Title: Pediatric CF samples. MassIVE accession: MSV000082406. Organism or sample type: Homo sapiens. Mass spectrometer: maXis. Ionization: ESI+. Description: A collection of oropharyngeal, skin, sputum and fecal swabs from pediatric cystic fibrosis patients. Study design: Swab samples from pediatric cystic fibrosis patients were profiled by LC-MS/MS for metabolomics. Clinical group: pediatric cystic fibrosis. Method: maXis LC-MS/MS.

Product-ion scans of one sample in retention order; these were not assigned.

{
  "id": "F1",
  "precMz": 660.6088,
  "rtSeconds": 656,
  "peaks": [[311.2919, 100], [309.2762, 73], [283.2612, 42], [401.2288, 15], [658.4931, 13], [312.2988, 12], [310.2845, 10], [323.2495, 10], [657.4672, 9], [292.1751, 9], [313.2984, 8], [657.5134, 8], [402.2433, 7], [321.2101, 7], [307.2598, 6], [233.0750, 6], [195.1251, 6], [365.1435, 6]]
}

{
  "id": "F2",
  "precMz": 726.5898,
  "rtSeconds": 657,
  "peaks": [[726.5898, 100], [723.5739, 61], [724.5749, 45], [284.2623, 7], [525.8450, 5], [338.1007, 4], [283.2539, 4], [365.1416, 4], [657.4478, 4], [311.2952, 3], [183.1344, 3], [149.0941, 3], [185.1304, 3], [123.1230, 3], [293.1971, 3], [151.1496, 3], [119.0828, 3], [271.3101, 3]]
}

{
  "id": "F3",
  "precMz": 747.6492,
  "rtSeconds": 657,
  "peaks": [[309.2757, 100], [310.2797, 36], [311.2918, 17], [745.5342, 14], [744.8607, 7], [745.1646, 6], [264.2599, 5], [227.1951, 4], [307.2589, 4], [135.1139, 4], [263.2509, 4], [745.8389, 4], [262.2499, 3], [175.1284, 3], [283.2632, 3], [337.1083, 3], [590.4366, 3], [183.2088, 3]]
}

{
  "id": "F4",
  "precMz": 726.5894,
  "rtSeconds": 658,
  "peaks": [[726.5933, 100], [723.5718, 72], [724.5743, 62], [283.2601, 8], [284.2597, 6], [722.5610, 5], [337.1007, 4], [375.2155, 4], [397.3735, 4], [365.1346, 4], [191.1446, 4], [438.2886, 4], [723.7605, 4], [296.1885, 3], [140.0714, 3], [411.3584, 3], [145.1062, 3], [165.1594, 3]]
}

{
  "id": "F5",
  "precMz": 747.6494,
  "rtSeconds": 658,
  "peaks": [[309.2789, 100], [311.2938, 23], [310.2815, 19], [745.1753, 8], [745.5289, 8], [744.5579, 6], [262.2496, 6], [312.3021, 5], [227.1985, 4], [744.8207, 4], [338.1075, 4], [177.1116, 4], [117.0917, 3], [251.1228, 3], [337.1057, 3], [133.0857, 3], [467.3733, 3], [395.3789, 2]]
}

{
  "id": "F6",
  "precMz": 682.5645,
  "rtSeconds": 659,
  "peaks": [[365.1346, 100], [682.5667, 51], [337.1041, 50], [366.1374, 45], [679.5479, 35], [680.5490, 24], [338.1047, 20], [367.1404, 7], [401.2327, 5], [339.1077, 5], [284.2694, 4], [429.2527, 2], [679.7031, 2], [399.2167, 1], [371.2574, 1], [267.1176, 1], [309.2806, 1], [133.1018, 1]]
}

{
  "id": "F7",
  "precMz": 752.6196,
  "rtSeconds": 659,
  "peaks": [[227.1997, 100], [752.6132, 46], [228.2009, 17], [311.2907, 9], [271.2210, 5], [749.5272, 5], [750.5568, 5], [171.1009, 4], [749.6135, 4], [309.2785, 4], [735.5946, 4], [750.6011, 4], [310.2813, 4], [95.0485, 3], [749.6517, 3], [206.1411, 3], [413.2634, 3], [130.1620, 3]]
}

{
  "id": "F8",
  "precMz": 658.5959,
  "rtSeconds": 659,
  "peaks": [[309.2758, 100], [311.2928, 79], [310.2820, 31], [655.5067, 18], [656.5143, 16], [401.2229, 12], [312.2956, 10], [283.2610, 7], [263.1545, 7], [656.4604, 5], [205.0880, 5], [133.0863, 5], [345.2081, 5], [333.1739, 5], [234.1743, 5], [383.3364, 4], [307.2532, 4], [380.2412, 4]]
}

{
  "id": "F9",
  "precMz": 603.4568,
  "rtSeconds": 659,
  "peaks": [[319.1852, 100], [603.4553, 47], [317.1697, 45], [227.1981, 30], [601.4350, 21], [320.1917, 19], [297.2784, 16], [365.1337, 15], [283.2570, 13], [411.3658, 11], [281.2515, 9], [209.1025, 9], [130.1622, 7], [397.3793, 7], [291.1254, 7], [398.3863, 7], [261.1086, 6], [347.2117, 6]]
}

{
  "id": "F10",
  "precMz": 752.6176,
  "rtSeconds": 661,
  "peaks": [[227.1991, 100], [752.6107, 21], [228.2033, 12], [311.2949, 7], [309.2798, 4], [749.5435, 3], [283.2666, 3], [750.5816, 3], [750.5312, 3], [618.4578, 2], [359.2744, 2], [312.2899, 2], [749.4900, 2], [315.2526, 2], [617.4404, 2], [750.3006, 2], [235.0940, 2], [434.3626, 2]]
}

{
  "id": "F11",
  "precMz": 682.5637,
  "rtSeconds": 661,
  "peaks": [[365.1344, 100], [337.1023, 53], [366.1362, 46], [682.5635, 40], [679.5426, 36], [680.5483, 30], [338.1060, 16], [367.1413, 7], [339.1077, 3], [283.2657, 2], [401.2299, 1], [284.2697, 1], [203.1048, 1], [235.1689, 1], [617.4550, 1]]
}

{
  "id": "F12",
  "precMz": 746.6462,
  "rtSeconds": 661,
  "peaks": [[309.2759, 100], [311.2930, 19], [310.2802, 15], [746.6522, 11], [263.2537, 7], [744.8390, 7], [744.5532, 6], [545.5081, 5], [743.5483, 5], [365.1366, 5], [621.4095, 4], [111.1167, 4], [505.3287, 4], [309.2342, 4], [264.2563, 4], [262.2492, 3], [177.1130, 3], [397.3932, 3]]
}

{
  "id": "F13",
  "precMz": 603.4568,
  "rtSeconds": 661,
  "peaks": [[319.1860, 100], [603.4547, 56], [601.4409, 29], [227.1982, 27], [365.1308, 23], [320.1923, 23], [317.1670, 20], [601.5289, 12], [283.2616, 12], [412.3630, 12], [309.2770, 11], [297.2751, 11], [345.1971, 9], [261.1038, 8], [321.1909, 7], [281.2636, 7], [307.1916, 7], [337.1008, 6]]
}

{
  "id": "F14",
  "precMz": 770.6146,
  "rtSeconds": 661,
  "peaks": [[770.6155, 100], [767.5924, 93], [768.6031, 63], [284.2649, 13], [337.1050, 10], [283.2631, 10], [296.2636, 9], [365.1375, 9], [203.1406, 9], [285.2671, 8], [412.3658, 8], [281.2304, 8], [226.9528, 8], [766.5889, 8], [622.4492, 7], [455.3268, 7], [158.9654, 7], [766.6782, 6]]
}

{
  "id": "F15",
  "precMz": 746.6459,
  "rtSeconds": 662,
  "peaks": [[309.2758, 100], [311.2938, 21], [310.2798, 20], [743.5345, 10], [262.2487, 9], [365.1325, 4], [447.2828, 4], [744.5746, 4], [496.8510, 4], [621.4138, 3], [746.6380, 3], [312.2996, 3], [389.2428, 3], [263.2555, 3], [525.3441, 3], [97.1049, 3], [738.5192, 3], [608.4824, 3]]
}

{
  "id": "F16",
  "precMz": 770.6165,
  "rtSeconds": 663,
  "peaks": [[770.6149, 100], [768.6006, 93], [767.5977, 93], [284.2669, 15], [766.5898, 13], [147.1090, 9], [767.5331, 9], [261.2408, 9], [279.2520, 9], [395.3562, 8], [766.6426, 8], [131.0771, 7], [101.0593, 7], [183.0855, 7], [768.7032, 7], [255.1996, 7], [145.0996, 6], [657.4542, 6]]
}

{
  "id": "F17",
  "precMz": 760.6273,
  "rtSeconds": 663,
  "peaks": [[283.2620, 100], [307.2595, 99], [323.2518, 56], [757.5761, 43], [758.5823, 36], [445.2265, 17], [308.2683, 17], [324.2556, 13], [309.2756, 12], [337.1044, 7], [119.0843, 7], [365.1317, 6], [153.0929, 6], [109.1028, 6], [177.1150, 6], [305.2447, 5], [284.2681, 5], [85.1030, 5]]
}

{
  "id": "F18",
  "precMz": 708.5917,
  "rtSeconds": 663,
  "peaks": [[365.1337, 100], [227.1986, 44], [366.1380, 19], [708.5842, 17], [311.2935, 8], [228.2040, 5], [367.1370, 3], [312.2887, 2], [271.2257, 2], [337.0978, 2], [706.6053, 2], [177.1115, 2], [151.1080, 2], [706.5583, 2], [199.1442, 2], [183.1758, 1], [643.4207, 1], [178.1740, 1]]
}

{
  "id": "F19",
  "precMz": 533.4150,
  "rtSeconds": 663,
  "peaks": [[533.4159, 100], [283.2626, 11], [531.3439, 7], [531.3911, 7], [221.1138, 7], [463.3463, 7], [135.1201, 6], [149.0550, 6], [249.1204, 6], [117.0674, 5], [284.2725, 5], [247.0562, 5], [465.3698, 5], [261.1116, 5], [282.2714, 5], [105.0016, 5], [322.2452, 5], [321.2443, 4]]
}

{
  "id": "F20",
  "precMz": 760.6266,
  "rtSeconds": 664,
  "peaks": [[307.2617, 100], [283.2604, 93], [757.5739, 78], [758.5781, 61], [323.2560, 55], [337.0988, 24], [445.2288, 20], [308.2669, 19], [758.6362, 11], [324.2637, 10], [95.0852, 9], [377.3188, 8], [445.3070, 8], [321.2356, 7], [163.1454, 7], [156.1078, 7], [153.0933, 7], [310.2847, 7]]
}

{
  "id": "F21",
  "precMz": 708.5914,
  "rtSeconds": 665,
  "peaks": [[365.1346, 100], [227.1997, 72], [366.1379, 30], [311.2925, 11], [228.2027, 9], [312.2953, 8], [367.1379, 6], [645.4407, 3], [271.2274, 2], [243.0981, 2], [312.2650, 2], [133.0861, 2], [309.2771, 2], [229.2046, 2], [419.2325, 2], [705.5189, 2], [227.2513, 2], [135.1172, 2]]
}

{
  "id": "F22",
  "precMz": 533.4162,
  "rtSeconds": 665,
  "peaks": [[533.4182, 100], [531.3901, 23], [249.9897, 10], [164.1161, 8], [474.4361, 8], [158.9638, 8], [226.9527, 7], [175.0547, 7], [283.3441, 6], [341.2166, 6], [262.2379, 6], [242.0008, 6], [531.3292, 5], [195.1206, 5], [274.1864, 5], [284.2597, 5], [283.2561, 5], [175.1435, 5]]
}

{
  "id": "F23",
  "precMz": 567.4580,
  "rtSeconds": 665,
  "peaks": [[567.4600, 100], [565.4721, 14], [95.0849, 10], [565.4271, 9], [81.0685, 9], [383.3344, 9], [279.2343, 8], [119.0874, 8], [145.1088, 8], [163.1133, 8], [227.1992, 8], [179.1390, 6], [311.3153, 6], [411.3504, 6], [429.3223, 6], [175.1120, 6], [327.3431, 6], [107.9654, 5]]
}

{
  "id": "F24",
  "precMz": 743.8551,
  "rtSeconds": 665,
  "peaks": [[309.2756, 100], [741.5562, 41], [157.1212, 35], [505.3470, 30], [544.5118, 25], [679.4634, 25], [724.5759, 25], [621.4221, 24], [740.5576, 19], [99.0799, 19], [563.3655, 18], [447.2865, 17], [233.1721, 16], [741.6204, 16], [740.6136, 15], [244.1608, 14], [117.0905, 13], [291.2205, 13]]
}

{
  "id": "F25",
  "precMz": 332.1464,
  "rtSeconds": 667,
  "peaks": [[149.0590, 100], [105.0335, 64], [150.0617, 15], [106.0389, 9], [240.2638, 5], [189.0145, 4], [149.1008, 3], [274.1152, 3], [91.0554, 3], [151.0641, 3], [213.2036, 3], [226.2120, 3], [105.0699, 2], [97.1034, 2], [198.1033, 2], [272.2067, 2]]
}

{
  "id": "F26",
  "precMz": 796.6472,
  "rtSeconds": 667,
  "peaks": [[227.1996, 100], [796.6440, 26], [228.2022, 18], [133.0865, 4], [183.2115, 4], [115.0748, 4], [679.4559, 3], [117.0913, 3], [85.1003, 3], [563.3745, 2], [779.6133, 2], [365.1340, 2], [283.2639, 2], [380.2462, 2], [505.3357, 2], [271.2167, 2], [111.0451, 2], [234.1905, 2]]
}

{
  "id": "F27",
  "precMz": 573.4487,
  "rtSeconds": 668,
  "peaks": [[261.1433, 100], [411.3597, 26], [573.4474, 25], [337.1042, 20], [269.2440, 16], [283.2619, 15], [262.1530, 15], [412.3675, 13], [338.1043, 9], [261.1067, 7], [366.1450, 6], [365.1337, 6], [571.4611, 6], [193.1634, 5], [191.1026, 5], [121.0998, 5], [157.1009, 5], [320.2349, 5]]
}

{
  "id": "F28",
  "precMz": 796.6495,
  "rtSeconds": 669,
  "peaks": [[227.1994, 100], [228.2033, 23], [796.6437, 22], [117.0915, 5], [505.3280, 4], [233.1722, 4], [794.6354, 4], [175.1350, 4], [184.2158, 4], [679.4427, 3], [793.5799, 3], [283.2650, 3], [133.0852, 3], [389.2509, 3], [793.5422, 3], [659.4577, 3], [359.2742, 3], [621.4119, 2]]
}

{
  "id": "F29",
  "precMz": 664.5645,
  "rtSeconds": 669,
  "peaks": [[227.1985, 100], [664.5565, 40], [311.2918, 18], [312.3002, 12], [228.2049, 12], [365.1431, 6], [662.5239, 6], [229.2034, 5], [661.4597, 4], [325.1927, 4], [662.5782, 3], [337.1044, 3], [109.0757, 3], [295.2552, 3], [662.4619, 3], [243.1604, 2], [595.4584, 2], [271.2311, 2]]
}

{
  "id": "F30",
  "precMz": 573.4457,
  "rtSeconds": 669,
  "peaks": [[261.1445, 100], [411.3612, 50], [573.4418, 34], [337.1064, 14], [283.2615, 13], [262.1477, 10], [412.3613, 10], [365.1313, 8], [179.1451, 6], [269.2424, 5], [317.2087, 5], [571.4580, 5], [309.2817, 4], [135.1197, 4], [137.1303, 4], [288.1552, 4], [255.2228, 4], [263.1508, 4]]
}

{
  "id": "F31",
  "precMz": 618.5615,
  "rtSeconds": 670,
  "peaks": [[283.2626, 100], [317.1672, 42], [284.2656, 28], [227.2037, 25], [395.3644, 24], [311.2890, 22], [255.2315, 18], [615.4454, 16], [145.1035, 12], [312.3110, 11], [616.4778, 9], [133.0998, 9], [333.1981, 8], [228.2076, 8], [307.1502, 8], [219.0579, 8], [353.3231, 7], [337.1104, 7]]
}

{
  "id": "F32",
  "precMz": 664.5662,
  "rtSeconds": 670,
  "peaks": [[227.1998, 100], [228.2019, 19], [311.2952, 15], [312.2978, 10], [661.4879, 5], [284.2635, 4], [593.4487, 4], [283.2618, 4], [365.1307, 4], [351.1317, 3], [229.2068, 3], [661.5613, 3], [85.1015, 3], [347.1789, 2], [662.5253, 2], [310.2769, 2], [384.2828, 2], [226.9507, 2]]
}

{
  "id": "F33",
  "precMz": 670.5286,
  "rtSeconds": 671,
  "peaks": [[670.5283, 100], [323.2559, 75], [307.2616, 43], [667.5660, 25], [309.2771, 23], [668.5297, 16], [195.1193, 14], [324.2601, 14], [310.2780, 11], [389.2333, 8], [361.2305, 8], [385.2303, 7], [233.2311, 6], [387.2485, 6], [650.5989, 6], [377.3203, 6], [200.9498, 6], [287.2657, 6]]
}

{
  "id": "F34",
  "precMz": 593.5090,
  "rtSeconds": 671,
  "peaks": [[593.5082, 100], [591.4874, 22], [591.4557, 17], [590.5033, 6], [284.2646, 5], [195.1041, 5], [309.1932, 5], [341.2050, 5], [573.4850, 5], [264.2709, 5], [337.1019, 5], [317.1793, 4], [183.1020, 4], [311.3039, 4], [590.4337, 4], [157.1004, 4], [257.1536, 4], [451.3560, 4]]
}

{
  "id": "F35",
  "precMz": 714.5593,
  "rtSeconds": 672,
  "peaks": [[714.5568, 100], [307.2619, 81], [323.2571, 79], [228.2016, 25], [711.5244, 24], [711.5818, 19], [429.2556, 19], [309.2813, 18], [712.5760, 16], [710.6111, 16], [421.3502, 14], [324.2562, 13], [279.2327, 11], [134.0914, 10], [243.2090, 10], [233.0800, 10], [646.5347, 9], [153.0896, 9]]
}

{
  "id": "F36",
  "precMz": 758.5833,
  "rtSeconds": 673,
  "peaks": [[758.5793, 100], [323.2534, 67], [445.2300, 33], [227.2015, 27], [307.2603, 24], [309.2775, 19], [755.6239, 18], [754.6195, 18], [283.2603, 16], [324.2605, 15], [365.1344, 14], [756.6107, 11], [755.5818, 11], [263.2350, 10], [341.2227, 9], [175.1367, 9], [125.0981, 9], [233.2269, 9]]
}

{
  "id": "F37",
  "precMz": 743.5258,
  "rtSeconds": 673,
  "peaks": [[309.2762, 100], [117.0894, 66], [175.1338, 59], [157.1234, 49], [741.5725, 43], [233.1709, 37], [447.2864, 36], [186.1255, 35], [737.5074, 33], [389.2513, 30], [563.3771, 28], [380.2410, 26], [467.3091, 25], [409.2653, 23], [738.4982, 21], [291.2192, 19], [505.3294, 19], [621.4183, 19]]
}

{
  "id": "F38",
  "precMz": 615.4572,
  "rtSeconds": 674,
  "peaks": [[317.1722, 100], [311.2941, 59], [283.2613, 57], [615.4515, 53], [411.3654, 42], [309.2736, 37], [318.1765, 24], [227.1967, 16], [184.1018, 12], [612.5191, 12], [133.0814, 10], [315.1591, 10], [179.0697, 9], [133.1063, 9], [330.1910, 8], [337.1126, 8], [111.1133, 8], [335.1907, 7]]
}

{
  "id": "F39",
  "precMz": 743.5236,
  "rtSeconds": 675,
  "peaks": [[309.2744, 100], [117.0906, 89], [679.4629, 53], [175.1334, 49], [157.1232, 39], [741.5526, 39], [447.2972, 36], [233.1749, 31], [505.3297, 28], [563.3804, 27], [438.2894, 27], [438.7884, 24], [331.2128, 22], [244.1665, 22], [621.4177, 21], [467.3038, 20], [273.1870, 20], [389.2464, 20]]
}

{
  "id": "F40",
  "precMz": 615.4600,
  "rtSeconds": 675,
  "peaks": [[317.1709, 100], [311.2967, 92], [283.2597, 90], [615.4581, 45], [613.4438, 34], [227.2014, 22], [301.1357, 22], [255.2280, 18], [318.1795, 18], [309.2797, 17], [151.0938, 13], [309.2592, 12], [89.0609, 12], [221.1076, 11], [310.2726, 11], [283.2281, 11], [302.1330, 10], [89.0999, 10]]
}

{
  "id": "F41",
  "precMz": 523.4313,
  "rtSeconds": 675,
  "peaks": [[523.4337, 100], [267.1592, 11], [107.0709, 9], [135.1321, 9], [479.3638, 8], [103.0761, 8], [137.0924, 8], [166.1229, 7], [319.1471, 7], [216.9231, 7], [320.9455, 7], [228.2014, 6], [253.1910, 6], [119.0483, 6], [521.4171, 5], [189.1700, 5], [521.3541, 5]]
}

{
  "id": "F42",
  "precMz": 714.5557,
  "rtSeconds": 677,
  "peaks": [[714.5576, 100], [323.2565, 49], [307.2639, 32], [324.2607, 18], [711.5958, 18], [309.2733, 16], [227.1990, 14], [228.2032, 12], [710.5920, 10], [315.2894, 8], [712.6147, 7], [337.1020, 7], [401.2268, 7], [279.2224, 7], [403.2226, 6], [712.5500, 6], [235.1312, 6], [711.5184, 6]]
}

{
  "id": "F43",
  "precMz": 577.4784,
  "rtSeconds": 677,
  "peaks": [[577.4743, 100], [227.1976, 91], [575.4453, 46], [337.1005, 43], [321.2397, 41], [365.1343, 36], [261.1091, 26], [255.2291, 21], [319.2189, 21], [283.2609, 17], [179.1836, 14], [179.1389, 13], [93.0739, 12], [322.2442, 12], [167.1463, 12], [226.9471, 12], [189.1166, 12], [323.2525, 11]]
}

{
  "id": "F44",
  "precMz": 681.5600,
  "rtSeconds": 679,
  "peaks": [[365.1344, 100], [681.5610, 69], [337.1028, 40], [679.5446, 21], [366.1383, 19], [338.1073, 9], [283.2611, 5], [284.2636, 4], [367.1400, 4], [678.5308, 3], [361.2366, 3], [401.2320, 3], [243.0969, 2], [297.1649, 1], [339.1047, 1], [209.1185, 1], [343.2179, 1], [285.2716, 1]]
}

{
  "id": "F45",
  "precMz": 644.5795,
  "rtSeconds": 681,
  "peaks": [[309.2778, 100], [233.0743, 31], [339.3248, 15], [365.1339, 14], [387.2419, 14], [310.2799, 12], [443.3428, 12], [308.2641, 9], [283.2607, 9], [119.0896, 9], [179.1095, 9], [642.4935, 9], [641.5631, 8], [127.1136, 8], [331.1411, 8], [347.2128, 8], [496.8135, 8], [337.0992, 8]]
}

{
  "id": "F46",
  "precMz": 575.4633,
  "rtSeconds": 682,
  "peaks": [[575.4630, 100], [227.2010, 51], [319.2230, 33], [573.4528, 12], [365.1375, 10], [283.2604, 8], [337.1003, 7], [320.2231, 6], [261.1441, 6], [95.0861, 5], [233.0799, 4], [321.2390, 4], [338.1128, 4], [147.0779, 3], [261.1049, 3], [262.1461, 3], [291.1866, 3], [279.2324, 3]]
}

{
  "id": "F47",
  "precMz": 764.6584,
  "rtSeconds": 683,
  "peaks": [[283.2624, 100], [309.2765, 25], [284.2633, 24], [761.5933, 17], [325.2754, 14], [764.6501, 13], [326.2764, 13], [762.6211, 12], [761.5491, 10], [325.3092, 10], [745.1824, 10], [311.2973, 9], [762.5694, 9], [744.8344, 9], [481.3706, 9], [283.1682, 8], [133.0880, 7], [599.4606, 6]]
}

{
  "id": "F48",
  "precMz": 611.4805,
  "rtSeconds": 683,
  "peaks": [[611.4808, 100], [309.2787, 38], [609.5104, 35], [608.5303, 18], [457.3545, 11], [609.4516, 11], [184.8884, 8], [327.1883, 8], [97.0604, 8], [197.0777, 7], [243.0999, 7], [211.1473, 7], [365.1359, 7], [223.0806, 7], [135.0775, 6], [225.0764, 6], [229.1493, 6], [297.1697, 6]]
}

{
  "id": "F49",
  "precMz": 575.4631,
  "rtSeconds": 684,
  "peaks": [[227.1996, 100], [575.4669, 28], [228.2041, 14], [319.2233, 13], [337.1005, 9], [321.2387, 4], [283.2610, 4], [261.1467, 3], [263.1576, 3], [123.1164, 3], [320.2262, 3], [573.4504, 3], [269.2463, 3], [226.1678, 2], [338.1122, 2], [365.1374, 2], [161.1281, 2], [169.1211, 2]]
}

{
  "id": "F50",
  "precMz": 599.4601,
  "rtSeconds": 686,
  "peaks": [[343.2209, 100], [599.4594, 87], [344.2251, 30], [341.2037, 23], [301.2071, 15], [597.4435, 12], [319.1872, 10], [596.4890, 10], [261.1075, 10], [365.1303, 9], [319.2253, 8], [123.1189, 8], [597.5015, 8], [317.1751, 8], [397.3860, 8], [341.2386, 8], [245.2252, 8], [135.1227, 7]]
}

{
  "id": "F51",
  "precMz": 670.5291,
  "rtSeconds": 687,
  "peaks": [[670.5292, 100], [599.4639, 31], [600.4621, 26], [343.2221, 25], [309.2784, 21], [323.2545, 19], [667.5272, 14], [667.5666, 12], [668.5518, 8], [601.4610, 8], [100.1163, 7], [324.2548, 7], [344.2366, 7], [307.2595, 6], [602.4890, 6], [493.4110, 6], [359.1791, 5], [411.3600, 5]]
}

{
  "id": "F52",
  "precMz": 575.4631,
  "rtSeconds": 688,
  "peaks": [[575.4634, 100], [227.1988, 99], [319.2225, 54], [321.2369, 10], [228.2030, 9], [320.2237, 8], [337.1066, 6], [195.1239, 3], [573.4323, 3], [365.1342, 3], [261.1109, 2], [151.1481, 2], [289.1805, 2], [265.1392, 2], [320.1759, 2], [366.1326, 2], [185.1572, 2], [135.1172, 1]]
}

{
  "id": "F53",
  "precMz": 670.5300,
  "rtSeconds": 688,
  "peaks": [[670.5307, 100], [599.4611, 26], [309.2777, 19], [323.2630, 12], [343.2231, 12], [667.5665, 10], [667.5388, 9], [600.4578, 9], [411.3633, 8], [325.1992, 8], [311.3033, 8], [601.4707, 7], [95.0920, 7], [356.2881, 6], [198.1211, 6], [149.0972, 6], [288.9596, 6], [389.2231, 6]]
}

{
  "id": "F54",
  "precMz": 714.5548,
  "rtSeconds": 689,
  "peaks": [[714.5588, 100], [644.4716, 37], [711.5280, 25], [711.6160, 17], [309.2866, 16], [711.4833, 16], [368.1402, 15], [121.1048, 14], [655.5525, 14], [227.1952, 14], [300.2932, 14], [307.2085, 14], [599.4506, 13], [643.4662, 13], [429.2571, 13], [712.6577, 13], [324.3210, 11], [648.0925, 11]]
}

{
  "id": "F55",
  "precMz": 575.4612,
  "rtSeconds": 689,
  "peaks": [[227.1993, 100], [575.4619, 60], [319.2245, 24], [228.2040, 15], [320.2289, 6], [337.0984, 6], [365.1381, 3], [321.2387, 3], [573.4131, 2], [89.0705, 2], [366.1367, 2], [193.0807, 2], [283.2693, 2], [193.1184, 1], [95.0855, 1], [391.3363, 1], [463.3024, 1], [203.1741, 1]]
}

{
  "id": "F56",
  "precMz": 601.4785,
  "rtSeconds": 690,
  "peaks": [[601.4780, 100], [343.2213, 32], [319.2262, 28], [319.1857, 24], [599.4580, 20], [365.1311, 19], [263.2401, 8], [344.2198, 7], [366.1367, 7], [317.1689, 7], [195.1302, 7], [549.4968, 6], [133.0865, 6], [121.1058, 5], [311.2787, 5], [279.2251, 5], [261.1086, 5], [79.0564, 5]]
}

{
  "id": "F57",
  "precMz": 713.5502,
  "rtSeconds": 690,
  "peaks": [[713.5530, 100], [710.5865, 60], [711.5805, 27], [643.4594, 26], [228.2024, 18], [227.2022, 12], [309.2741, 11], [401.2312, 11], [233.0715, 11], [289.1382, 9], [711.6826, 9], [711.4581, 8], [403.2427, 8], [373.1483, 8], [429.2580, 7], [245.2330, 7], [217.1873, 7], [226.9608, 7]]
}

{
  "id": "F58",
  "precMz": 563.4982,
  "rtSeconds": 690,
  "peaks": [[227.1979, 100], [563.4905, 18], [228.2000, 18], [199.1688, 14], [561.4724, 11], [337.1017, 11], [147.1212, 7], [235.1300, 7], [435.3312, 6], [226.9481, 6], [310.3079, 6], [251.1272, 6], [213.1877, 6], [309.3272, 6], [189.1679, 5], [183.1372, 5], [99.0826, 5], [100.1143, 5]]
}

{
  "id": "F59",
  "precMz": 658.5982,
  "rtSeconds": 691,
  "peaks": [[309.2784, 100], [311.2917, 48], [310.2810, 23], [283.2563, 7], [655.5385, 6], [312.3012, 5], [373.2042, 5], [396.3749, 5], [335.1801, 4], [226.9518, 4], [280.2606, 4], [311.3401, 4], [395.3720, 4], [656.5509, 4], [127.0764, 4], [343.3159, 3], [125.0911, 3], [256.2312, 3]]
}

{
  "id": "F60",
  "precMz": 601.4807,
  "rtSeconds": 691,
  "peaks": [[319.1861, 100], [601.4774, 73], [343.2180, 50], [319.2264, 50], [599.4475, 18], [297.2761, 17], [261.1059, 17], [317.1776, 16], [598.4490, 16], [320.1880, 15], [344.2234, 12], [468.4071, 11], [365.1336, 11], [338.1132, 11], [599.5237, 10], [177.1552, 9], [598.5256, 9], [321.2445, 9]]
}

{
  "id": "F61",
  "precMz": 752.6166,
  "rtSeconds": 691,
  "peaks": [[227.2006, 100], [752.6107, 53], [311.2945, 26], [411.3620, 16], [255.2335, 14], [750.4973, 14], [411.4077, 12], [749.5648, 12], [283.1727, 12], [750.6646, 12], [337.1059, 11], [255.1516, 11], [750.6010, 11], [133.0869, 11], [241.2174, 10], [491.8385, 10], [699.4861, 10], [89.0604, 9]]
}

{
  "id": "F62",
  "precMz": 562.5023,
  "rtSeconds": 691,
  "peaks": [[227.2003, 100], [228.2014, 37], [235.1311, 30], [199.1684, 19], [223.1283, 19], [195.1233, 14], [559.5422, 13], [327.3353, 12], [200.1708, 12], [177.1126, 12], [149.1408, 10], [100.0806, 10], [121.0630, 9], [107.0833, 9], [248.1438, 8], [560.4265, 8], [145.1026, 7], [562.5032, 7]]
}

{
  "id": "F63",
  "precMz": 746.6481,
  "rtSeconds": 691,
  "peaks": [[309.2787, 100], [744.8372, 35], [311.2989, 30], [438.2887, 19], [310.2830, 19], [467.3044, 15], [676.5803, 14], [525.3475, 14], [743.5346, 13], [117.0929, 12], [380.2404, 12], [409.2708, 12], [438.7868, 11], [743.5972, 11], [737.4972, 11], [564.3876, 10], [389.2596, 10], [409.7670, 10]]
}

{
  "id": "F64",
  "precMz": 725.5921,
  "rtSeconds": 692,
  "peaks": [[725.5872, 100], [723.5927, 30], [255.2326, 24], [227.2031, 17], [722.6097, 14], [283.2581, 13], [256.2380, 11], [397.3717, 10], [284.2600, 9], [227.1449, 9], [721.5936, 8], [723.5063, 8], [107.0898, 7], [233.1661, 7], [477.3860, 7], [195.0994, 7], [337.0717, 7], [202.1182, 7]]
}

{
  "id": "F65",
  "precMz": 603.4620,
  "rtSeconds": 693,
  "peaks": [[319.1858, 100], [603.4572, 53], [601.4921, 29], [601.4349, 23], [365.1408, 23], [320.1878, 12], [312.2957, 12], [337.1026, 11], [303.1998, 10], [261.1143, 10], [297.2828, 10], [209.1101, 10], [601.1993, 10], [283.2629, 10], [85.1038, 9], [366.1259, 9], [221.1479, 9], [601.3851, 8]]
}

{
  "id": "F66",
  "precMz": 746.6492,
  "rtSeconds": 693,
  "peaks": [[309.2776, 100], [744.8475, 43], [676.5841, 26], [744.5996, 25], [409.2643, 23], [743.5767, 21], [677.5938, 21], [310.2803, 19], [447.2854, 18], [743.6365, 17], [621.4146, 17], [438.7943, 17], [311.2922, 16], [264.2653, 15], [380.2441, 15], [737.4958, 14], [157.1221, 14], [743.5269, 13]]
}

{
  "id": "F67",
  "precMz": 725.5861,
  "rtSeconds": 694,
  "peaks": [[725.5904, 100], [723.5787, 45], [255.2287, 22], [283.2672, 20], [331.1967, 14], [722.6374, 12], [337.1006, 12], [227.2014, 11], [411.3544, 11], [722.5899, 10], [223.0587, 9], [284.2673, 9], [203.1846, 9], [322.9576, 8], [258.2074, 8], [382.1107, 8], [197.1460, 8], [657.4606, 7]]
}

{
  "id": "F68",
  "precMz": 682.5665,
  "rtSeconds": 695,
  "peaks": [[365.1339, 100], [682.5647, 52], [337.1031, 47], [366.1370, 45], [338.1063, 15], [367.1418, 15], [679.5374, 7], [680.5656, 4], [339.1122, 3], [401.2280, 2], [284.2729, 2], [680.4520, 2], [281.2633, 2], [366.0539, 1], [151.1085, 1], [139.0771, 1], [493.6563, 1], [291.1598, 1]]
}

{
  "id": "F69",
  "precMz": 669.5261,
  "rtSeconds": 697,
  "peaks": [[669.5206, 100], [599.4660, 77], [666.5715, 69], [667.5594, 47], [343.2201, 36], [600.4596, 31], [665.5673, 21], [283.2611, 18], [309.2775, 15], [344.2205, 15], [383.2091, 15], [323.2617, 14], [259.1659, 14], [337.1059, 13], [307.2755, 12], [228.2110, 11], [325.2027, 10], [385.2294, 10]]
}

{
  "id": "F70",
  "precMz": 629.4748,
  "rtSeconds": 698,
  "peaks": [[283.2625, 100], [317.1710, 38], [629.4731, 17], [626.5040, 16], [284.2619, 10], [627.5077, 6], [323.2582, 5], [318.1745, 5], [325.2646, 3], [625.4998, 3], [343.2337, 2], [324.2614, 2], [309.2780, 2], [307.2592, 1], [89.0602, 1], [220.1787, 1], [135.0799, 1], [248.1668, 1]]
}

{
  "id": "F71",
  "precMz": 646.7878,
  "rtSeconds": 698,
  "peaks": [[337.1049, 100], [283.2619, 18], [447.2929, 9], [175.1312, 7], [621.4191, 6], [643.4853, 6], [233.1707, 6], [563.3657, 5], [578.5131, 5], [505.3364, 5], [291.2201, 5], [448.2896, 5], [309.2764, 4], [467.3004, 4], [284.2685, 4], [215.1435, 4], [564.3772, 4], [644.4655, 4]]
}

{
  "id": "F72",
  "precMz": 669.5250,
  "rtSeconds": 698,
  "peaks": [[666.5629, 100], [669.5236, 92], [599.4550, 85], [343.2221, 69], [600.4695, 37], [667.5693, 37], [667.5423, 33], [665.5651, 31], [385.2351, 22], [601.4725, 21], [283.2603, 19], [383.2173, 15], [387.2489, 14], [344.2215, 14], [441.3289, 13], [307.2668, 13], [207.1712, 11], [365.1252, 11]]
}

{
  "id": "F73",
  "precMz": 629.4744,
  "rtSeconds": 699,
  "peaks": [[283.2617, 100], [317.1701, 74], [629.4753, 22], [626.5018, 21], [318.1754, 10], [284.2671, 8], [627.5086, 7], [323.2582, 3], [345.2017, 3], [625.4940, 3], [319.1838, 2], [167.1126, 2], [277.1797, 2], [627.4488, 2], [325.2745, 2], [323.2983, 2], [558.5040, 2], [311.2929, 1]]
}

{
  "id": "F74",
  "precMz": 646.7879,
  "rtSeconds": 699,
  "peaks": [[337.1022, 100], [283.2603, 16], [117.0903, 12], [447.2896, 11], [505.3356, 10], [284.2626, 7], [338.1089, 7], [175.1306, 6], [389.2486, 6], [438.2953, 6], [233.1724, 6], [563.3720, 6], [291.2092, 5], [339.3229, 5], [115.0759, 4], [281.2513, 4], [603.4011, 4], [643.4810, 4]]
}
